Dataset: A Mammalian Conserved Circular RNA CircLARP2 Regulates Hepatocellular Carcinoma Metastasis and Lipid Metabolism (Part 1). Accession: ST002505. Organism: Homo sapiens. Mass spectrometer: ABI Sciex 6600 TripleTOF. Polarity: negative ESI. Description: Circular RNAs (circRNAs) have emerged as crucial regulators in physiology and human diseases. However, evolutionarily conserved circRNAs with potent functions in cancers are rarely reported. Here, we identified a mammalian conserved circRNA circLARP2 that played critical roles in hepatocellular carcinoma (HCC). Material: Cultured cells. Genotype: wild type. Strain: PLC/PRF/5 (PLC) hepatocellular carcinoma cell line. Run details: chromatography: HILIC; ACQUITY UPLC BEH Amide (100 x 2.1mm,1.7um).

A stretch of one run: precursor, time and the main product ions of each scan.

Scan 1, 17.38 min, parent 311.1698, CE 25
174.956 999
311.169 550
146.961 92
242.944 35
158.978 11
75.014 10

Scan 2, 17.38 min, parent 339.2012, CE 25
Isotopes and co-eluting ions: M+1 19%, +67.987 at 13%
339.201 999
203.937 33
332.130 23
97.063 22

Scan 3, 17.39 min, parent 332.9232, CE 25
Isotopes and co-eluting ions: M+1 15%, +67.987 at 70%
112.985 999
265.149 304
180.973 107
216.211 95
301.906 82

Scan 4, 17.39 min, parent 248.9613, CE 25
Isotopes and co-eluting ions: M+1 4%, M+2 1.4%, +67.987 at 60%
112.985 999
180.973 21

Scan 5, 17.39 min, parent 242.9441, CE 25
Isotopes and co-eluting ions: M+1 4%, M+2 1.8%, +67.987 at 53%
174.956 999
146.961 260
189.009 19

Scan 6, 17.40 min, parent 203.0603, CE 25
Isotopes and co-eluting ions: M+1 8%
161.013 999
203.060 253
114.938 140
118.966 91
160.893 63
156.999 57
158.997 29
175.065 27
201.044 23
158.928 23
116.939 18
201.151 16

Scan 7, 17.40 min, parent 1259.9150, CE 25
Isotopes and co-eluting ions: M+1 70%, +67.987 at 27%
112.985 999
773.607 116
160.003 105
834.456 92
149.859 90

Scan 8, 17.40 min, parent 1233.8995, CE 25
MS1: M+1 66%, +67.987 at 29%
112.985 999
202.783 150
1104.429 131
180.975 123
266.042 113
615.461 112

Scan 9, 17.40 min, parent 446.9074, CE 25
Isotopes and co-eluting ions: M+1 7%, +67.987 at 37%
174.956 999
242.945 354
215.275 182
359.103 120
80.088 94

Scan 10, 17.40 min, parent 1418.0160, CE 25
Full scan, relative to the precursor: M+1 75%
255.234 999
152.996 777
281.249 589
269.249 500
78.958 402
301.891 303
860.132 280
1344.303 277
1389.382 276
686.418 268
419.384 248
666.646 248
509.142 245
342.775 232
511.448 228

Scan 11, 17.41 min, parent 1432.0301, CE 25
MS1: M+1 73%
281.249 999
255.234 937
152.996 806
283.265 709
78.958 551
419.256 320
391.227 292
673.486 282
701.514 226
282.254 187
1432.017 183
417.245 182
409.240 171
674.489 86
256.239 85
314.347 82
437.272 82
1149.746 75

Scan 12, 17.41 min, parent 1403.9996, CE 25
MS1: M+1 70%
255.234 999
152.995 555
281.249 542
391.226 450
78.958 359
673.479 343
1403.990 172
409.239 152
417.245 134
253.219 93
282.254 86
256.237 57
1146.456 56
422.081 53
96.969 52
75.072 50

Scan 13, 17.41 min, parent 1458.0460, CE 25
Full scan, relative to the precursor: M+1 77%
281.250 999
152.996 468
283.265 366
78.958 337
417.240 259
282.254 207
419.258 149
1458.049 135
699.502 107
701.516 102
215.084 85
255.235 78
253.218 63
418.246 62
700.507 61
703.115 54
837.204 51
317.828 49

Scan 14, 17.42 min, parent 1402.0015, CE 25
281.250 999
253.218 786
152.995 744
255.233 743
78.958 387
673.483 346
417.244 324
389.214 303
301.903 294
671.464 242
391.226 241
388.232 174
154.880 173

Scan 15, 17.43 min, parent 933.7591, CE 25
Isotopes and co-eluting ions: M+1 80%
338.280 999
427.432 843
292.258 826
314.634 809
119.580 749
129.741 744

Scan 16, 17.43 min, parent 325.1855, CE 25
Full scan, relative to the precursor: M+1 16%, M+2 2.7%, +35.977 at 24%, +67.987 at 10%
325.185 999
215.102 43
123.478 18
264.937 17
95.843 15
92.452 14

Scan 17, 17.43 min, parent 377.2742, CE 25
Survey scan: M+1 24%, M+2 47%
294.632 999
92.370 985
123.673 972
111.749 899
114.020 862
123.302 846
79.487 806

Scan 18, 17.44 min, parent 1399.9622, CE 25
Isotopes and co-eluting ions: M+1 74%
253.218 999
281.250 650
152.996 593
389.212 556
78.958 458
216.038 350
642.829 238
686.112 235
1069.705 225
577.269 217
624.276 209
127.059 185

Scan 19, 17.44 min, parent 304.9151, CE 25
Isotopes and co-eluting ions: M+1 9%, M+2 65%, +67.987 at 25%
174.956 999
146.961 145
286.629 45
262.803 39
78.466 38

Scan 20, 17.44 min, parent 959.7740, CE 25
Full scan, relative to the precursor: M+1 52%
216.762 999
533.685 944
617.235 938
755.317 923
405.386 914
113.143 845
89.025 739

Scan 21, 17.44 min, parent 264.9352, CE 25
112.985 999
96.959 183
262.591 74

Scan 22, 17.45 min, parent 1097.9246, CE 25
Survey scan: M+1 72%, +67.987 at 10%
1037.902 999
753.630 670
283.265 587
168.043 325
781.655 140
78.958 130
255.233 126
670.208 26
178.116 24
333.996 23
82.069 23

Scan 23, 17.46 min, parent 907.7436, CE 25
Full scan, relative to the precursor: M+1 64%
215.267 999
530.501 774
370.385 768
185.926 729
198.027 677
103.939 670
649.330 670
607.347 668
235.043 604

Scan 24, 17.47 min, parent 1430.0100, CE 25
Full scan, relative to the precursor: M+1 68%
281.249 999
152.995 502
255.234 367
78.958 337
417.244 262
699.498 172
673.482 158
391.228 142
282.254 130
253.219 102
1430.009 100
808.523 85
1388.344 81
823.138 78
136.002 60

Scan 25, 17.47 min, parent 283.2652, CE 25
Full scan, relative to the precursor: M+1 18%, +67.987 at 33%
283.265 999
198.561 31

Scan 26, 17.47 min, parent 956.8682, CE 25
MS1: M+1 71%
281.249 999
370.078 213
938.581 191
184.109 184
454.210 172
113.049 155

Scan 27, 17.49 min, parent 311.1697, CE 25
174.956 999
311.169 660
146.961 79
242.945 24
267.028 12
162.210 11

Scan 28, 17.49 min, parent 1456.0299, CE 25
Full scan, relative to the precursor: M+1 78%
281.249 999
152.995 319
417.244 280
78.958 186
699.502 161
435.253 81
416.957 61
270.762 53
93.945 51

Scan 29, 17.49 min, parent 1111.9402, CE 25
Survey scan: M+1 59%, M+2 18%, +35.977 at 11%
1051.917 999
283.267 515
767.651 459
168.043 312
215.156 203
933.181 135
842.569 127
624.362 120
590.006 118
78.958 113
80.919 105

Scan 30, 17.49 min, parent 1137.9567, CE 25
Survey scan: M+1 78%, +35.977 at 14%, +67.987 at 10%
1077.937 999
793.672 208
168.043 194
281.248 193
216.128 178
246.809 157
779.644 153
655.343 148
78.958 121
125.150 119

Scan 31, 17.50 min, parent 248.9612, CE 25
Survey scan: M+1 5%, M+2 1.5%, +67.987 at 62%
112.985 999
180.973 21

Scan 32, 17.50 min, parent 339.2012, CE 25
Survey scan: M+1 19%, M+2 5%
339.201 999
112.985 35
202.964 33
203.936 29
126.904 28
134.976 26

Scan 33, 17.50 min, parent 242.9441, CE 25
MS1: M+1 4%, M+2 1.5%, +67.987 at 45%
174.956 999
146.961 270
189.008 16
148.956 12

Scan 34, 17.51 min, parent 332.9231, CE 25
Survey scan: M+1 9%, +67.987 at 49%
112.985 999
265.149 161
180.972 85
170.140 53
224.853 53
234.051 51
75.905 50

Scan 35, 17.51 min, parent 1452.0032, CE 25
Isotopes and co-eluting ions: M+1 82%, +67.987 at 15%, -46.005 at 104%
281.249 999
152.996 672
214.852 617
279.234 524
1451.992 364
585.199 285
78.958 213
98.044 210

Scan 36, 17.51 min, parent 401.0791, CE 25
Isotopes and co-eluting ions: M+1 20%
112.985 999
331.110 705
357.092 602
313.100 318
217.792 208
149.836 159

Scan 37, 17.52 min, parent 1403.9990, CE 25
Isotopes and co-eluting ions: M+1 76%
255.234 999
281.249 523
152.996 477
391.228 412
673.486 360
78.958 266
409.237 174
1403.990 103
253.217 99
417.240 87
256.239 69
263.973 65
183.096 63
201.983 61
128.110 58

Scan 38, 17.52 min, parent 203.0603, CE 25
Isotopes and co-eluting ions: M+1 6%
161.013 999
203.060 280
114.938 200
118.966 102
156.999 93
160.893 81
158.997 45
201.046 36
116.939 24
175.065 22
133.982 19

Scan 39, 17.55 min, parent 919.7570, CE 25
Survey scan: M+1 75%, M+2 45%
741.607 999
790.711 881
894.641 800
76.926 758
189.130 724
330.735 666
137.083 656

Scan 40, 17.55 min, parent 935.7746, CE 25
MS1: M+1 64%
301.897 999
707.855 673
222.958 475
187.003 452
105.045 418

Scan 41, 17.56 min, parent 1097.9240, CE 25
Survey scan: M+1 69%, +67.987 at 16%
1037.910 999
168.043 419
753.637 349
283.265 345
781.670 264
315.743 242
115.962 237
283.233 228
78.958 223
368.192 208
727.415 207
115.951 205
198.917 199
292.253 198

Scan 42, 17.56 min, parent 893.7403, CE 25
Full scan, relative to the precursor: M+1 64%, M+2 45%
215.110 999
215.089 834
277.140 801
812.193 645
428.870 609
431.530 608
490.008 585
145.868 576
629.060 575
85.078 539

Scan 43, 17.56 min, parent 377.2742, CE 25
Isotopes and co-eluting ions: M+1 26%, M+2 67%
175.133 999

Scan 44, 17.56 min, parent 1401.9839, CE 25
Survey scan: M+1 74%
253.219 999
255.235 747
281.250 683
152.996 610
1167.994 368
78.958 352
376.387 319
1046.203 310
391.227 303
105.099 276
83.890 274

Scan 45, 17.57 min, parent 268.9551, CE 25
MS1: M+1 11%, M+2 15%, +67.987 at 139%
132.979 999
200.967 182
217.795 87
88.871 68
220.221 66

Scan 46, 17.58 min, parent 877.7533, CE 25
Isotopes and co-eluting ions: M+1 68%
699.566 999
566.172 913
303.061 866
216.222 829
216.242 778

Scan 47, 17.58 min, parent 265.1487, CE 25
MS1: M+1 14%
265.149 999
112.985 365
216.037 92
85.936 48

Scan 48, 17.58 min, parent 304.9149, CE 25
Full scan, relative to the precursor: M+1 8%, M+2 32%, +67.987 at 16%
174.956 999
215.260 152
146.962 145

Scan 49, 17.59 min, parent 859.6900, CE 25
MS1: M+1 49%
799.675 999
124.662 304
171.355 292
174.423 276
91.212 265
246.354 263
114.501 259
158.708 256
147.812 247
157.403 244

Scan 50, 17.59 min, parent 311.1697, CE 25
174.956 999
311.169 945
146.960 84
207.788 29

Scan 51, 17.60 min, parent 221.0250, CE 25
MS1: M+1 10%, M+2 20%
221.025 999
177.035 888
133.044 170
78.000 96
102.048 67

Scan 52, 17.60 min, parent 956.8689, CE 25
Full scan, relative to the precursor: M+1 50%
301.949 999
281.252 832
646.283 637
188.984 585

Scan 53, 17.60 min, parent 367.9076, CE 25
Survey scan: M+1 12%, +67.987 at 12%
231.932 999
187.942 791
349.621 282
298.889 264
103.753 250

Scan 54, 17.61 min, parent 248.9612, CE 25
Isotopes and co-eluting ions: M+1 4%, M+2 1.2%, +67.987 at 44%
112.985 999
180.973 17

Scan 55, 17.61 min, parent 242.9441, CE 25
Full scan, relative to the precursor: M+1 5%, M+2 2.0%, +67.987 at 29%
174.956 999
146.961 237
189.008 15

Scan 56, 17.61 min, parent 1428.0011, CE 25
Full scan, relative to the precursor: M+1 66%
281.249 999
152.996 604
253.218 492
78.958 401
671.466 212
417.241 208
831.379 200
608.985 182
656.985 178
493.180 169
699.488 162
635.681 153

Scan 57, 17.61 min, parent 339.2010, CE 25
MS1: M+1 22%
339.201 999
202.965 45
216.949 42
134.977 40
90.992 36
206.206 35
243.123 34
158.928 31

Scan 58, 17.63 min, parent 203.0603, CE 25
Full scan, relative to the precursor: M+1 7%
161.013 999
203.060 252
114.938 162
118.966 78
156.999 76
160.893 75
158.998 43

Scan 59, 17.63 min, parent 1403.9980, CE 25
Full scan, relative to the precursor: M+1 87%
255.234 999
281.249 659
152.995 469
391.228 343
673.487 317
78.958 291
417.240 193
547.203 168
381.831 148

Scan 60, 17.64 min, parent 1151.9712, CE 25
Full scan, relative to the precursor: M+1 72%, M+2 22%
1091.959 999
283.264 712
403.192 615
905.318 590
292.906 562
185.889 542
488.034 492

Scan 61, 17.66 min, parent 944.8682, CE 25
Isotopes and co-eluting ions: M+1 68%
281.252 999
159.976 651
166.867 647
134.922 621
936.002 620
236.118 614
227.936 583

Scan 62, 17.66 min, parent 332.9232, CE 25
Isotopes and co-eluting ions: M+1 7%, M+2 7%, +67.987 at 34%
112.985 999
265.149 252
114.114 122
92.923 105
180.972 93
141.021 87

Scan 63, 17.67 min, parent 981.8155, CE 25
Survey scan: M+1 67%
214.849 999
400.153 562
238.855 513
410.751 505
732.584 503
86.867 463
78.107 423

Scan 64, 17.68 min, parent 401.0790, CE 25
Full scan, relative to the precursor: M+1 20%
112.985 999
331.109 708
357.089 550
313.099 325
217.795 309

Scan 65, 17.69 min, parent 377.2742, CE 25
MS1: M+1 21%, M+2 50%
104.953 999
162.726 604
243.773 603

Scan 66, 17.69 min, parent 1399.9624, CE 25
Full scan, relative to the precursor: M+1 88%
253.218 999
281.250 768
152.996 357
78.958 279
1148.792 254
368.672 235
417.245 233
1056.222 226
95.023 201

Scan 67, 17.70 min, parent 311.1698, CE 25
174.956 999
311.170 699
146.961 106
242.943 33
216.750 15
223.040 12
222.012 12

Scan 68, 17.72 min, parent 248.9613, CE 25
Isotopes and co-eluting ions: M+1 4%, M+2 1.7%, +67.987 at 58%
112.985 999
180.973 17

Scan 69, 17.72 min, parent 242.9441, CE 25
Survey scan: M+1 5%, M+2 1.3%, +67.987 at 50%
174.956 999
146.961 261
189.008 10

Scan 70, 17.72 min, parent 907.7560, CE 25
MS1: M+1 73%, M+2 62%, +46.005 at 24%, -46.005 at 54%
483.506 999
82.068 959
583.840 921
395.416 906
319.759 894
154.999 805

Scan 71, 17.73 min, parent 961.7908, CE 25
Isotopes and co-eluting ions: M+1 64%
215.270 999
215.249 993
808.288 917
941.901 865
739.186 830
241.146 709

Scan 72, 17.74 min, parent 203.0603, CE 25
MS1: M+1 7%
161.013 999
203.060 272
114.938 180
160.893 112
156.999 82
118.966 74
201.044 42
158.997 33
175.064 28
158.928 25
115.920 24
103.951 23
116.939 19
170.013 19

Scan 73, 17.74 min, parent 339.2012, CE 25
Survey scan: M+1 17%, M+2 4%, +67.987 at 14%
339.201 999
203.937 23
112.985 23
159.945 18
105.080 18
199.923 18

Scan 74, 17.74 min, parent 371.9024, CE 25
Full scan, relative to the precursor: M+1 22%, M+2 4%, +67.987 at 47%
235.928 999
105.971 234
84.265 209
